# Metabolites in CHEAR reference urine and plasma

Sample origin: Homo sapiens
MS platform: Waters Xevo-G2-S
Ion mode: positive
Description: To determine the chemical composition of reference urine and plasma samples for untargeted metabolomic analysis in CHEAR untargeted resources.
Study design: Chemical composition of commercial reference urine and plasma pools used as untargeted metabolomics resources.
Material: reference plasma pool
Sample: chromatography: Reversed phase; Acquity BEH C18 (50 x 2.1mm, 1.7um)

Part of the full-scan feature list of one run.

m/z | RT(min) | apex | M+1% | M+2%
96.961 | 3.11 | 2.7e2 | - | -
174.965 | 3.11 | 2.7e2 | - | -
99.011 | 3.13 | 2.5e2 | - | -
159.026 | 3.13 | 2.5e2 | - | -
162.106 | 3.13 | 2.1e2 | - | -
162.114 | 3.16 | 5.9e2 | - | -
279.085 | 3.18 | 8.4e2 | - | -
110.520 | 3.20 | 1.2e3 | - | -
114.069 | 3.20 | 4.2e2 | - | -
116.072 | 3.23 | 1.6e3 | - | -
279.094 | 3.25 | 1.2e3 | - | -
111.016 | 3.25 | 5.6e2 | - | -
111.021 | 3.33 | 1.0e3 | - | -
182.083 | 3.33 | 5.1e2 | - | -
279.080 | 3.33 | 3.2e2 | - | -
421.923 | 3.35 | 3.2e2 | - | -
132.078 | 3.38 | 1.4e3 | - | -
144.978 | 3.38 | 6.9e2 | - | -
138.998 | 3.38 | 2.2e2 | - | -
383.958 | 3.40 | 6.7e2 | - | -
98.516 | 3.42 | 1.9e3 | - | -
110.522 | 3.42 | 9.8e2 | - | -
481.988 | 3.42 | 3.1e2 | 32 | -
481.968 | 3.42 | 2.1e2 | - | -
442.970 | 3.44 | 6.0e2 | - | -
440.959 | 3.44 | 3.4e2 | - | -
96.961 | 3.44 | 3.0e2 | - | -
90.006 | 3.44 | 2.6e2 | - | -
371.495 | 3.44 | 2.4e2 | - | -
279.111 | 3.44 | 2.2e2 | - | -
302.026 | 3.46 | 5.9e2 | - | -
691.045 | 3.46 | 4.8e2 | - | -
113.967 | 3.46 | 4.0e2 | - | -
486.941 | 3.46 | 3.1e2 | - | -
129.065 | 3.46 | 2.9e2 | - | -
154.983 | 3.46 | 2.0e2 | - | -
97.511 | 3.46 | 2.0e2 | - | -
346.008 | 3.47 | 1.4e4 | 4 | -
691.007 | 3.47 | 1.6e3 | - | -
98.509 | 3.47 | 1.4e3 | - | -
346.245 | 3.47 | 5.8e2 | - | -
393.476 | 3.47 | 2.9e2 | - | -
154.992 | 3.47 | 2.1e2 | - | -
691.021 | 3.49 | 9.3e2 | - | -
110.516 | 3.49 | 4.5e2 | - | -
712.992 | 3.49 | 3.5e2 | - | -
785.919 | 3.49 | 2.6e2 | - | -
482.008 | 3.49 | 2.2e2 | - | -
258.027 | 3.49 | 2.1e2 | - | -
368.014 | 3.52 | 5.8e2 | - | -
734.957 | 3.52 | 3.6e2 | - | -
242.283 | 3.52 | 3.5e2 | - | -
368.983 | 3.52 | 2.1e2 | - | -
367.990 | 3.54 | 2.3e3 | 7 | -
323.996 | 3.54 | 3.6e2 | - | -
242.294 | 3.54 | 2.5e2 | - | -
389.969 | 3.56 | 1.6e3 | - | -
405.935 | 3.58 | 5.0e2 | - | -
324.003 | 3.58 | 2.4e2 | - | -
229.141 | 3.59 | 6.2e2 | - | -
457.958 | 3.59 | 3.1e2 | - | -
405.945 | 3.63 | 6.1e2 | - | -
229.135 | 3.66 | 3.5e2 | - | -
525.961 | 3.68 | 2.3e2 | - | -
446.890 | 3.69 | 2.4e2 | - | -
430.902 | 3.71 | 8.9e2 | - | -
974.853 | 3.71 | 4.6e2 | - | -
498.927 | 3.71 | 3.9e2 | - | -
736.865 | 3.71 | 3.0e2 | - | -
226.952 | 3.73 | 4.6e3 | - | -
906.833 | 3.73 | 1.2e3 | - | -
838.874 | 3.73 | 1.1e3 | - | -
974.813 | 3.73 | 9.5e2 | 29 | -
1042.835 | 3.73 | 5.7e2 | - | -
430.936 | 3.73 | 5.2e2 | - | -
702.905 | 3.73 | 4.6e2 | - | -
634.913 | 3.73 | 4.5e2 | - | -
1008.831 | 3.73 | 4.2e2 | - | -
1110.764 | 3.73 | 3.8e2 | - | -
1111.819 | 3.73 | 2.4e2 | - | -
906.760 | 3.73 | 2.3e2 | - | -
770.841 | 3.75 | 1.3e3 | - | -
566.886 | 3.75 | 1.0e3 | - | -
430.919 | 3.75 | 9.6e2 | - | -
906.800 | 3.75 | 8.3e2 | - | -
498.899 | 3.75 | 7.3e2 | - | -
158.972 | 3.75 | 5.6e2 | - | -
158.960 | 3.75 | 5.4e2 | - | -
1178.796 | 3.75 | 4.4e2 | - | -
566.856 | 3.75 | 4.1e2 | - | -
940.788 | 3.75 | 3.8e2 | - | -
804.865 | 3.75 | 2.6e2 | - | -
736.890 | 3.75 | 2.4e2 | - | -
838.778 | 3.75 | 2.3e2 | - | -
90.974 | 3.75 | 2.2e2 | - | -
838.816 | 3.77 | 8.0e2 | - | -
362.925 | 3.77 | 8.0e2 | - | -
498.891 | 3.77 | 8.0e2 | - | -
229.142 | 3.77 | 6.5e2 | - | -
702.835 | 3.77 | 5.2e2 | - | -
1042.773 | 3.77 | 3.6e2 | - | -
974.886 | 3.77 | 2.6e2 | - | -
362.950 | 3.77 | 2.6e2 | - | -
430.947 | 3.77 | 2.1e2 | - | -
838.835 | 3.78 | 8.8e2 | - | -
906.856 | 3.78 | 5.7e2 | - | -
838.803 | 3.78 | 5.2e2 | - | -
498.910 | 3.78 | 4.3e2 | - | -
1042.862 | 3.78 | 4.2e2 | - | -
804.846 | 3.78 | 3.7e2 | - | -
1008.785 | 3.78 | 3.2e2 | - | -
668.877 | 3.78 | 2.8e2 | - | -
872.862 | 3.78 | 2.5e2 | - | -
736.844 | 3.78 | 2.4e2 | - | -
770.914 | 3.78 | 2.4e2 | - | -
838.848 | 3.80 | 7.3e2 | - | -
770.880 | 3.80 | 5.5e2 | - | -
668.862 | 3.80 | 3.1e2 | - | -
566.924 | 3.80 | 2.3e2 | - | -
906.874 | 3.82 | 2.7e2 | - | -
634.875 | 3.83 | 6.4e2 | - | -
566.876 | 3.83 | 3.5e2 | - | -
389.973 | 3.85 | 4.1e2 | - | -
566.892 | 3.87 | 2.6e2 | - | -
367.997 | 3.92 | 2.4e2 | - | -
144.974 | 3.94 | 3.2e2 | - | -
229.130 | 3.94 | 2.7e2 | - | -
242.297 | 3.95 | 3.3e2 | - | -
367.991 | 3.97 | 3.2e2 | - | -
229.142 | 3.99 | 6.3e2 | - | -
130.050 | 4.02 | 1.6e3 | - | -
258.110 | 4.02 | 5.4e2 | - | -
146.978 | 4.02 | 4.0e2 | - | -
280.088 | 4.02 | 2.6e2 | - | -
280.100 | 4.02 | 2.0e2 | - | -
141.958 | 4.04 | 9.1e2 | - | -
112.018 | 4.04 | 2.4e2 | - | -
345.990 | 4.08 | 2.3e2 | - | -
89.511 | 4.09 | 6.0e2 | - | -
346.017 | 4.11 | 5.5e2 | - | -
89.503 | 4.13 | 4.0e2 | - | -
111.017 | 4.13 | 3.7e2 | - | -
279.083 | 4.13 | 2.3e2 | - | -
141.954 | 4.14 | 7.1e2 | - | -
110.519 | 4.14 | 5.1e2 | - | -
346.007 | 4.14 | 4.7e2 | - | -
279.092 | 4.21 | 4.9e2 | - | -
229.135 | 4.21 | 3.4e2 | - | -
112.014 | 4.21 | 2.5e2 | - | -
98.984 | 4.21 | 2.3e2 | - | -
137.995 | 4.23 | 3.4e2 | - | -
159.077 | 4.24 | 3.4e2 | - | -
89.514 | 4.24 | 3.4e2 | - | -
98.521 | 4.24 | 2.5e2 | - | -
242.285 | 4.28 | 1.0e3 | - | -
110.529 | 4.28 | 3.8e2 | - | -
103.961 | 4.28 | 2.1e2 | - | -
346.003 | 4.30 | 2.7e2 | - | -
141.959 | 4.31 | 1.5e3 | - | -
346.011 | 4.31 | 6.1e2 | - | -
111.027 | 4.31 | 4.4e2 | 13 | -
110.157 | 4.31 | 3.1e2 | - | -
146.985 | 4.31 | 3.1e2 | - | -
98.517 | 4.35 | 5.7e2 | - | -
279.082 | 4.35 | 3.3e2 | - | -
102.033 | 4.37 | 4.2e2 | - | -
279.110 | 4.38 | 3.0e2 | - | -
112.018 | 4.38 | 2.8e2 | - | -
229.148 | 4.40 | 3.7e2 | - | -
144.975 | 4.40 | 3.2e2 | - | -
113.962 | 4.42 | 2.5e2 | - | -
98.989 | 4.42 | 2.2e2 | - | -
103.956 | 4.45 | 3.5e2 | - | -
137.989 | 4.49 | 8.5e2 | - | -
420.005 | 4.52 | 3.0e2 | - | -
98.985 | 4.54 | 4.9e2 | - | -
146.982 | 4.54 | 4.7e2 | - | -
229.145 | 4.54 | 3.8e2 | - | -
279.107 | 4.54 | 2.1e2 | - | -
144.984 | 4.57 | 1.2e3 | - | -
346.001 | 4.57 | 2.7e2 | - | -
110.531 | 4.57 | 2.3e2 | - | -
110.520 | 4.59 | 7.3e2 | - | -
242.284 | 4.64 | 1.0e3 | - | -
137.994 | 4.64 | 4.9e2 | - | -
419.988 | 4.64 | 3.5e2 | - | -
144.994 | 4.68 | 2.8e2 | - | -
109.019 | 4.71 | 3.3e2 | - | -
98.513 | 4.74 | 1.3e3 | - | -
229.139 | 4.74 | 3.9e2 | - | -
182.986 | 4.78 | 2.2e3 | - | -
420.002 | 4.78 | 3.0e2 | - | -
346.012 | 4.78 | 2.9e2 | - | -
194.120 | 4.78 | 2.7e2 | - | -
103.961 | 4.78 | 2.2e2 | - | -
110.525 | 4.80 | 7.3e2 | - | -
98.517 | 4.80 | 5.7e2 | - | -
141.972 | 4.81 | 2.6e2 | - | -
102.040 | 4.83 | 3.2e2 | - | -
279.096 | 4.86 | 6.2e2 | - | -
